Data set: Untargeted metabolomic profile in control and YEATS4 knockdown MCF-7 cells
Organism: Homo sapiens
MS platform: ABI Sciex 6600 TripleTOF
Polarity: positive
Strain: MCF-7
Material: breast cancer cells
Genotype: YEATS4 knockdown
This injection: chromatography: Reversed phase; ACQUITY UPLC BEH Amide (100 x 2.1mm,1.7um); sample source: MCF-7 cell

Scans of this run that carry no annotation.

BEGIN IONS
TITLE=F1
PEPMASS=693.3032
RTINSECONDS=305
176.878 9
370.777 6
619.262 10
631.266 44
649.267 198
663.293 6
675.291 30
691.156 6
693.301 999
END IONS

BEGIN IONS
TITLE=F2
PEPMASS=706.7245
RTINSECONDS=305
138.930 24
176.881 226
178.870 49
314.793 37
412.782 87
454.718 24
510.769 49
525.780 24
619.262 49
631.263 61
649.274 257
663.279 24
675.291 89
693.308 999
END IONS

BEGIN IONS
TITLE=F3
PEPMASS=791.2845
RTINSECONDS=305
176.881 35
657.216 28
693.305 450
701.242 999
713.247 36
731.259 34
END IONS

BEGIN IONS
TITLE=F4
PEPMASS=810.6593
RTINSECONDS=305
176.878 382
452.707 50
454.721 50
470.728 75
472.745 50
494.771 50
508.687 157
510.689 75
514.852 50
550.695 101
552.695 453
570.734 101
590.636 101
606.660 487
608.679 126
649.274 75
650.682 186
688.606 101
693.290 446
701.254 999
704.656 179
731.270 75
END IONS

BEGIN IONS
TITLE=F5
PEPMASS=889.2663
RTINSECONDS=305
176.883 48
619.612 50
693.308 250
701.242 999
713.251 93
731.255 420
739.196 300
751.196 48
769.214 178
799.222 101
811.233 20
829.216 66
END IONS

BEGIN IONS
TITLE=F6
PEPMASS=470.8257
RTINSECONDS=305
94.931 266
136.948 89
138.944 71
176.880 999
178.880 71
316.804 36
END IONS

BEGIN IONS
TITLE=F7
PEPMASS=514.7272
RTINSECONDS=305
94.938 28
136.953 28
138.940 57
160.893 28
164.882 28
176.884 999
178.880 162
180.876 57
192.915 28
201.063 28
220.916 57
236.929 85
290.877 28
314.801 142
316.801 142
318.901 142
334.882 28
370.766 57
372.763 85
414.755 28
416.744 28
452.710 142
END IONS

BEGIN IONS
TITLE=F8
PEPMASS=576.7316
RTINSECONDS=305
48.991 41
113.839 41
176.880 680
178.880 290
194.002 41
222.829 41
225.980 41
234.831 41
236.842 41
239.210 41
275.968 41
314.811 83
316.801 83
318.810 41
334.818 41
336.767 41
338.089 41
370.761 166
372.771 473
416.784 83
452.725 999
454.716 83
END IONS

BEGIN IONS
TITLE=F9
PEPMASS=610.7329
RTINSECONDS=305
61.056 64
136.946 64
140.086 64
176.880 538
178.878 191
221.089 64
234.930 127
267.014 64
281.062 64
313.262 64
314.798 318
316.804 255
355.089 127
356.080 127
370.764 999
372.769 127
412.780 127
414.746 317
416.775 127
452.719 127
456.702 127
512.725 191
END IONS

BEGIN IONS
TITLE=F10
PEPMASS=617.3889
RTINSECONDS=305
86.100 5
176.880 28
225.132 5
243.143 5
253.173 8
358.221 5
382.224 8
399.250 16
453.296 5
454.698 5
470.329 8
481.307 5
498.320 13
516.327 8
555.392 10
573.367 5
599.372 10
612.525 5
615.481 8
617.386 999
END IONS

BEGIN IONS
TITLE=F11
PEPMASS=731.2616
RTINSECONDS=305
176.880 610
178.883 110
314.801 165
316.801 110
330.826 110
374.842 110
412.774 275
430.818 165
452.710 165
454.728 110
468.743 275
470.738 110
472.798 110
508.685 110
510.763 165
511.771 220
512.763 165
550.689 110
566.743 110
615.195 110
657.216 220
701.247 999
END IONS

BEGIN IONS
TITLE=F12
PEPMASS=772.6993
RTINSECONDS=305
176.880 468
178.882 164
330.816 82
372.771 82
416.770 82
452.722 505
454.731 82
468.746 164
470.750 415
472.728 82
508.679 205
510.678 82
512.731 123
514.748 164
548.975 82
550.699 999
552.693 781
566.733 205
568.729 698
570.742 82
606.667 495
648.698 164
END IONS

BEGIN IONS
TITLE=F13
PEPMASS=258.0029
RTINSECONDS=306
40.965 428
45.903 428
46.013 428
48.061 428
48.996 428
51.026 428
54.990 428
68.065 428
69.882 428
71.897 428
76.902 428
80.963 428
98.024 428
98.983 999
101.059 428
110.061 428
126.845 500
152.905 500
168.126 428
172.148 428
186.846 428
189.166 428
END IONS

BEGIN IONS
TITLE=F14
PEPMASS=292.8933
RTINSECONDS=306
40.965 90
84.098 77
91.055 77
92.023 77
94.932 999
96.932 802
101.856 77
104.082 77
107.036 77
109.072 77
113.105 77
118.041 77
126.929 77
127.877 77
176.885 969
184.958 77
194.885 180
197.055 77
206.168 77
207.197 77
210.256 77
210.809 77
END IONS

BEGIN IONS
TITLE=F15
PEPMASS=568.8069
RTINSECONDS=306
94.924 71
176.880 999
314.796 71
316.806 142
350.138 61
350.912 61
356.183 61
360.090 61
362.377 61
366.226 61
370.177 61
370.780 142
372.780 214
374.439 61
377.109 61
378.297 61
387.867 61
405.087 71
414.752 71
426.753 71
431.346 71
470.722 142
END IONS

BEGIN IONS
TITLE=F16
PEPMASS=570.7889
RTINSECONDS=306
176.884 999
178.878 263
276.844 53
292.858 53
314.803 158
316.796 105
330.159 53
330.826 337
368.812 45
370.691 45
371.771 45
372.763 105
374.812 586
375.819 45
376.812 45
379.704 45
380.671 45
402.723 53
412.774 105
413.402 53
472.710 105
500.848 53
END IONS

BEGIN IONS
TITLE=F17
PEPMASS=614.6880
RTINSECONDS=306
94.931 77
176.880 999
178.880 385
276.877 77
314.853 231
316.794 154
318.911 77
320.864 77
355.931 77
356.855 154
358.835 154
370.769 154
372.782 231
374.766 308
396.813 308
412.780 77
416.758 77
418.878 231
446.702 154
452.725 506
454.710 753
508.691 308
END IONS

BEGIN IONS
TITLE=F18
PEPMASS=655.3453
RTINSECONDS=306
57.038 5
94.932 11
138.927 5
176.880 57
178.880 11
202.872 5
297.947 5
361.834 5
394.203 5
396.805 5
437.186 5
452.704 5
454.725 5
492.289 11
536.283 11
593.315 11
611.304 89
613.318 11
637.334 26
638.324 11
653.313 11
655.341 999
END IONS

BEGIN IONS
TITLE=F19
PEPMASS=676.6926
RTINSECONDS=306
94.926 40
112.889 40
138.927 79
176.882 672
178.880 79
205.916 40
372.763 158
374.774 79
418.777 79
452.710 400
454.719 555
456.723 79
472.752 119
508.701 918
510.690 158
516.720 79
552.706 119
554.697 79
576.649 79
611.311 119
637.330 79
655.362 999
END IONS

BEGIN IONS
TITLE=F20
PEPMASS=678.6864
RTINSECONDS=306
166.113 42
176.880 318
178.878 84
242.282 42
314.783 42
318.788 42
329.222 42
370.750 42
374.763 42
452.737 42
454.725 268
456.720 288
458.939 42
472.752 42
474.731 42
486.860 42
508.676 167
510.684 999
512.680 84
513.865 42
552.660 42
554.720 84
END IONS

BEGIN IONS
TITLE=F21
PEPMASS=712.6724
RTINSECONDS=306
176.884 552
178.878 138
226.147 138
262.851 138
294.811 138
314.855 138
318.893 138
356.807 138
358.841 138
374.866 138
396.799 138
412.851 138
418.890 276
452.719 276
454.707 690
456.816 276
508.682 825
510.681 414
526.755 999
528.630 276
552.696 414
554.819 276
END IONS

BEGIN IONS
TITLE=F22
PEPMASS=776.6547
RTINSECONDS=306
176.878 140
178.889 70
305.036 35
452.734 70
454.725 70
456.726 35
508.688 140
510.693 140
512.690 35
526.638 35
526.774 35
550.689 35
551.669 35
552.696 105
554.707 140
556.684 35
563.649 35
590.644 999
591.635 105
592.640 175
608.673 550
610.662 70
END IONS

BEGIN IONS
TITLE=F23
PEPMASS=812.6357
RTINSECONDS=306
176.884 323
456.729 162
494.787 243
508.666 162
510.681 162
512.693 162
550.762 162
552.693 243
554.690 162
572.839 162
582.618 243
590.637 999
591.649 162
592.634 323
606.678 243
608.666 606
610.769 162
626.639 162
646.599 404
652.670 243
688.610 730
706.605 243
END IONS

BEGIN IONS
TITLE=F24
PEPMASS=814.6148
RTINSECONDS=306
176.876 501
178.880 232
328.198 77
494.765 77
496.705 77
498.759 77
510.757 77
514.786 77
530.645 77
534.739 77
550.748 232
552.716 77
556.698 232
590.647 232
592.623 999
608.663 232
610.651 387
646.599 527
648.630 155
690.618 533
692.632 155
708.643 155
END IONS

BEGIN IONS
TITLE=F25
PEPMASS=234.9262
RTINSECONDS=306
40.047 214
40.934 214
41.063 214
44.061 214
54.043 214
58.033 214
59.896 214
60.044 250
61.076 214
62.007 214
66.994 214
68.058 214
69.057 214
72.096 214
84.054 214
85.048 214
87.060 214
94.926 250
98.997 214
136.947 999
176.876 250
178.880 999
END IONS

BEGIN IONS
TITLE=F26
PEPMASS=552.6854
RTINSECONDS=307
40.966 317
60.051 136
61.939 136
78.070 136
94.934 317
125.078 158
176.880 999
178.880 633
314.818 317
316.806 158
362.749 136
370.015 136
371.118 136
372.764 158
374.222 136
378.984 136
437.724 158
452.716 633
454.707 633
471.971 158
496.220 158
505.536 158
END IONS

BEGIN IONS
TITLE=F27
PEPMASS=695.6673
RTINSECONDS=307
41.022 40
41.931 40
99.033 40
155.148 40
176.882 198
178.874 40
189.236 40
207.989 40
267.846 40
292.730 40
314.801 40
316.784 40
370.775 119
372.780 119
389.979 40
400.776 79
416.773 40
452.716 999
454.707 79
470.741 40
491.763 40
527.817 79
END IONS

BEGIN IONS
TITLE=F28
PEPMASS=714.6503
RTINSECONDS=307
54.900 139
88.954 139
176.885 556
178.882 139
314.853 139
331.386 139
372.750 139
396.777 139
418.803 139
452.725 278
454.716 278
456.711 278
458.804 139
472.746 139
494.781 278
508.679 278
510.687 695
528.779 278
554.667 278
590.641 999
608.656 278
695.283 278
END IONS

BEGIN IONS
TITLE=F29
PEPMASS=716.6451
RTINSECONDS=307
176.885 315
178.876 158
221.208 158
222.842 315
247.187 158
396.788 158
398.809 315
414.801 158
416.796 158
422.756 158
452.782 315
454.725 158
458.822 158
460.799 158
496.743 158
512.681 315
530.749 315
534.752 315
556.688 315
590.644 315
592.637 999
610.666 315
END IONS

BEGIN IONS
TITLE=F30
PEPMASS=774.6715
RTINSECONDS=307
94.930 78
156.070 78
176.874 156
178.876 78
195.903 78
199.041 78
281.255 78
328.168 78
386.067 78
452.716 78
454.710 156
456.702 78
508.698 387
510.678 156
550.703 156
552.696 589
554.690 156
570.705 156
590.651 234
606.654 999
608.670 234
650.647 234
END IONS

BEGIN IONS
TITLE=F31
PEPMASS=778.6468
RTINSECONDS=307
105.926 60
176.880 121
178.878 60
306.737 60
508.688 121
510.700 60
512.696 60
552.706 60
554.707 60
556.701 60
568.371 52
590.620 121
592.634 999
593.623 60
594.634 121
601.628 60
606.685 121
608.660 121
610.648 181
612.281 60
612.643 60
663.182 60
END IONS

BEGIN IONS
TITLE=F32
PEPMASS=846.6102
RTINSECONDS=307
176.882 999
178.882 666
247.866 333
253.156 333
512.665 333
581.221 333
581.391 333
591.649 333
592.658 666
598.684 333
600.618 333
606.675 333
610.624 333
621.598 333
642.585 333
650.651 666
651.619 333
660.698 333
661.576 333
662.668 333
669.596 333
704.668 666
END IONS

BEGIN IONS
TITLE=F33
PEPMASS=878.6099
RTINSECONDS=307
75.906 69
93.916 69
176.891 69
178.882 139
221.924 69
469.912 69
540.111 59
583.633 69
592.648 69
594.644 69
610.638 69
632.681 69
646.631 69
648.591 999
650.608 277
656.619 69
661.605 208
662.592 69
691.575 69
692.607 490
694.591 139
846.458 69
END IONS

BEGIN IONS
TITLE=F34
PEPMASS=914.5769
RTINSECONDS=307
170.070 96
176.884 192
178.885 192
286.971 96
415.305 96
421.488 96
489.189 96
590.672 96
634.623 96
646.596 192
648.581 383
650.647 96
692.610 192
692.725 192
694.709 192
728.564 999
729.547 192
730.546 287
738.529 192
746.583 383
748.593 192
790.601 287
END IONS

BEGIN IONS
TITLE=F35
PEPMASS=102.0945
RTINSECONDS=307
41.040 238
42.035 158
43.058 158
44.983 79
52.911 68
53.961 79
58.070 999
59.074 238
61.027 68
63.983 68
66.924 68
69.081 68
70.064 68
71.076 68
72.048 79
74.008 158
77.945 68
81.893 68
94.886 68
END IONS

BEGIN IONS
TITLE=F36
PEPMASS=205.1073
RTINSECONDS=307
40.999 23
42.965 23
44.049 54
44.963 23
47.071 23
60.081 331
67.050 27
68.032 27
71.050 80
72.052 27
73.014 54
74.012 80
85.030 134
86.032 107
87.046 27
100.024 999
118.034 54
132.889 27
134.100 54
146.031 134
147.035 27
162.130 27
END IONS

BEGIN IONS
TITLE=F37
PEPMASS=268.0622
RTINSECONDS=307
54.978 428
58.976 428
60.084 500
60.903 428
66.953 428
73.013 500
75.906 428
77.065 428
79.042 428
80.922 428
85.032 428
86.032 500
97.006 428
99.863 428
100.027 999
106.967 428
136.068 999
138.074 500
163.161 500
169.905 428
209.046 500
223.991 999
END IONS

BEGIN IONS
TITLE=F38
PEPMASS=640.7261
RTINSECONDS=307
176.885 38
178.878 51
316.811 29
372.774 48
374.769 38
452.722 64
454.719 999
456.708 29
472.728 29
END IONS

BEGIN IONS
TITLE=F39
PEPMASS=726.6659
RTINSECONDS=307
176.884 763
293.029 191
372.753 191
374.758 381
430.795 191
432.857 381
448.483 191
454.713 999
456.711 191
462.236 164
464.453 164
464.738 164
466.500 164
466.904 164
470.826 164
471.876 164
473.290 164
496.715 381
509.687 191
540.709 191
560.774 191
664.692 191
END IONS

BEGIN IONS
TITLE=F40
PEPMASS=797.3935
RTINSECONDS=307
82.097 500
150.882 500
176.882 999
178.882 500
432.854 500
488.797 500
535.389 428
536.333 428
538.346 428
539.729 428
540.791 428
541.768 428
576.903 428
582.652 500
583.646 500
592.624 500
593.671 500
601.645 500
642.610 500
709.650 500
710.084 500
733.196 500
END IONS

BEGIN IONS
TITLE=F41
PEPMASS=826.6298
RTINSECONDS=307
51.009 333
176.887 333
201.855 333
222.079 333
428.811 333
438.292 333
447.534 333
454.917 333
470.814 333
472.798 333
570.776 666
578.686 333
583.629 333
586.791 333
590.631 333
591.632 333
592.617 333
604.776 333
618.613 333
619.637 333
620.631 333
797.413 999
END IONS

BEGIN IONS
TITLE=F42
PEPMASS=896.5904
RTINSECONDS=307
176.885 999
178.880 999
253.769 500
273.803 500
305.014 500
538.398 500
591.618 500
594.692 500
603.018 500
608.618 500
617.809 500
630.625 999
650.658 500
651.182 500
652.613 500
668.677 999
674.617 500
680.664 500
681.589 500
710.586 500
711.253 500
712.528 500
END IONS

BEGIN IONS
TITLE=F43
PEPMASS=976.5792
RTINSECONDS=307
71.943 98
107.869 98
171.056 98
176.876 196
178.840 98
218.917 98
233.081 98
372.395 98
486.163 98
593.048 98
631.744 98
650.780 98
690.607 98
692.625 98
697.587 98
728.549 997
729.536 196
730.553 999
731.553 98
746.568 391
748.581 196
790.621 293
END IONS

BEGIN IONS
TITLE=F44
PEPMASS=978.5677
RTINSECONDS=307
75.065 401
127.966 201
164.871 201
176.887 201
209.097 201
224.138 201
303.372 201
346.961 201
385.256 401
680.587 201
701.564 201
728.564 401
730.561 999
731.005 201
732.545 401
732.724 201
734.524 201
739.545 401
740.520 201
748.593 602
750.574 401
758.647 201
END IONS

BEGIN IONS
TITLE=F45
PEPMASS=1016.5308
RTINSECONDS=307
87.900 500
94.928 500
163.008 500
176.885 999
245.881 500
383.674 500
391.140 500
411.191 500
420.491 500
512.296 500
639.308 500
697.509 500
707.065 500
709.560 500
724.375 999
728.617 999
730.550 500
748.527 500
771.544 999
786.532 999
788.670 999
830.530 999
END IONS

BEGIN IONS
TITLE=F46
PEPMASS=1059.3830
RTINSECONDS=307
150.010 63
160.024 63
274.942 63
303.874 63
421.073 63
571.021 63
597.873 63
698.363 63
758.550 63
760.750 63
769.555 63
772.607 63
780.541 126
781.024 63
781.535 126
782.486 63
790.530 63
797.107 63
811.535 63
811.647 63
813.502 63
1059.381 999
END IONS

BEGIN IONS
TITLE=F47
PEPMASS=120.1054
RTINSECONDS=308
42.036 27
43.019 93
44.050 27
58.067 940
59.075 552
60.081 190
61.032 41
74.101 27
102.094 999
103.058 27
120.108 68
END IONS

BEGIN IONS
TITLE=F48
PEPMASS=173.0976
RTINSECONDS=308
43.952 32
49.961 32
51.037 32
56.048 37
56.968 32
58.067 256
58.901 32
59.052 32
61.031 32
67.058 32
68.052 74
68.926 32
69.068 32
70.066 999
72.078 32
72.941 74
98.065 37
102.094 111
116.072 111
120.099 37
127.030 37
173.099 74
END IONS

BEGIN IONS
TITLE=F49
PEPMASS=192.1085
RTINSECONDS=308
40.950 42
55.046 42
58.943 42
63.940 42
68.970 42
70.069 98
77.043 42
79.986 42
82.069 42
86.061 42
90.889 42
91.000 42
91.101 42
118.064 49
119.077 98
132.083 49
146.104 337
147.110 999
164.101 49
174.084 49
177.080 49
192.110 883
END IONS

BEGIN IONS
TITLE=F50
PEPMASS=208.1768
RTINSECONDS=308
42.042 46
47.907 46
49.009 46
50.045 46
51.001 46
54.902 46
55.051 53
57.032 46
59.049 46
71.051 106
85.033 159
88.078 106
102.022 53
120.056 53
136.083 53
144.049 53
148.052 53
158.135 53
178.129 106
192.145 159
193.155 266
208.177 999
END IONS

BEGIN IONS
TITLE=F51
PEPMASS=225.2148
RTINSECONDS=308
42.990 128
44.048 150
55.017 128
56.054 128
68.998 128
70.068 300
70.936 128
72.054 128
73.033 128
77.021 128
83.000 300
87.098 150
96.081 999
101.016 300
101.961 150
105.037 300
111.007 450
124.031 150
139.128 150
147.040 150
193.151 150
208.181 300
END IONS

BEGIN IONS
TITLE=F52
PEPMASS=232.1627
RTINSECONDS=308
44.051 112
52.062 96
53.045 96
61.015 96
63.054 96
71.979 96
74.058 96
77.909 96
78.958 96
81.071 96
83.001 96
85.030 999
90.112 96
102.974 112
129.835 96
141.001 96
143.027 96
147.096 96
147.809 96
151.200 96
173.837 112
189.182 112
END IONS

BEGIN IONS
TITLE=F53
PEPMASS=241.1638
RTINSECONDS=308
40.961 58
54.988 38
57.894 38
58.066 130
70.069 38
70.909 19
71.051 19
71.953 19
81.041 19
84.087 77
94.934 77
96.930 77
98.100 19
98.979 847
114.057 38
116.110 38
128.116 38
144.108 38
178.878 96
196.104 77
213.175 38
241.164 999
END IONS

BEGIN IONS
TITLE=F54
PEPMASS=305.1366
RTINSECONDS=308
83.070 141
95.061 563
98.980 422
110.073 563
112.089 563
120.056 141
121.078 141
150.058 999
156.082 282
164.074 282
199.087 422
200.086 282
214.101 422
226.105 422
232.121 282
241.171 422
242.097 563
243.139 282
252.090 282
270.091 422
288.111 282
305.137 422
END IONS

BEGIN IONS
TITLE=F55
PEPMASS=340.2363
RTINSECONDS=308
40.962 125
48.998 54
57.069 63
58.067 125
139.843 63
150.056 63
176.886 596
177.880 250
178.876 999
213.062 54
214.101 54
215.952 54
221.939 54
222.190 54
227.899 54
228.974 54
230.060 54
232.123 54
241.173 125
279.101 63
303.254 63
340.240 485
END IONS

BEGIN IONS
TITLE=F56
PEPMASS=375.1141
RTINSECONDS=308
57.049 60
176.882 999
178.874 120
198.000 60
240.200 51
241.160 51
243.143 51
246.238 51
249.214 51
250.822 60
251.241 51
252.010 51
252.182 51
255.157 51
258.969 51
275.073 51
275.987 51
276.828 179
278.894 51
313.160 60
328.993 60
340.251 60
END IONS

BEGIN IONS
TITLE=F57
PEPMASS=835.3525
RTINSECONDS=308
176.882 118
232.854 59
250.849 59
265.954 59
277.771 59
304.315 59
355.709 59
356.078 118
357.078 59
516.302 59
550.677 59
551.462 51
552.670 59
590.628 177
606.672 118
607.645 59
609.659 59
632.370 59
636.444 59
675.607 59
747.867 59
835.353 999
END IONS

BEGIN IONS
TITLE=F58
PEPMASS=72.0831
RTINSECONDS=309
40.020 171
42.036 599
42.694 171
43.019 171
44.060 171
44.763 171
46.290 171
46.537 171
47.493 171
47.935 171
49.735 171
51.287 171
53.039 171
53.696 171
54.000 171
55.056 200
56.051 999
56.811 171
57.059 799
57.205 171
68.975 200
72.086 200
END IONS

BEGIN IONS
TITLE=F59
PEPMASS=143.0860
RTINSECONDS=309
40.051 171
40.966 200
42.040 200
43.018 171
44.049 400
44.947 171
45.954 171
52.902 171
53.041 171
53.926 171
54.035 171
55.058 599
57.060 400
58.069 200
60.958 200
70.066 599
72.082 999
84.044 200
84.913 200
86.913 599
97.079 599
98.931 200
END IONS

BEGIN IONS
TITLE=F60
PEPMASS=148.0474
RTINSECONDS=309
44.981 34
46.997 300
58.067 34
60.081 34
74.008 999
85.066 51
88.023 168
102.006 85
120.015 34
148.047 51
END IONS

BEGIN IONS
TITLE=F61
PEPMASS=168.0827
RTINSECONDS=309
68.052 166
80.053 23
82.054 84
83.064 65
95.063 999
97.078 120
107.064 130
109.065 149
124.087 75
END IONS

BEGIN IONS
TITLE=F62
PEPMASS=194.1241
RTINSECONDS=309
41.952 47
42.999 54
45.035 47
45.961 47
53.040 47
58.068 54
68.053 109
70.069 54
82.055 109
83.063 164
86.066 54
95.063 999
97.081 109
100.022 54
107.053 218
109.066 218
124.092 109
132.051 54
135.050 272
148.044 109
149.106 54
183.837 54
END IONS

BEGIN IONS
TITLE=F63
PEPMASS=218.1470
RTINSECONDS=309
41.040 25
43.019 145
44.014 25
45.034 58
47.028 25
55.054 25
57.035 58
58.065 25
60.084 116
69.036 58
84.081 29
85.031 902
87.049 193
113.064 660
115.043 87
129.074 29
141.061 29
144.113 29
145.087 58
146.080 25
159.067 999
218.151 29
END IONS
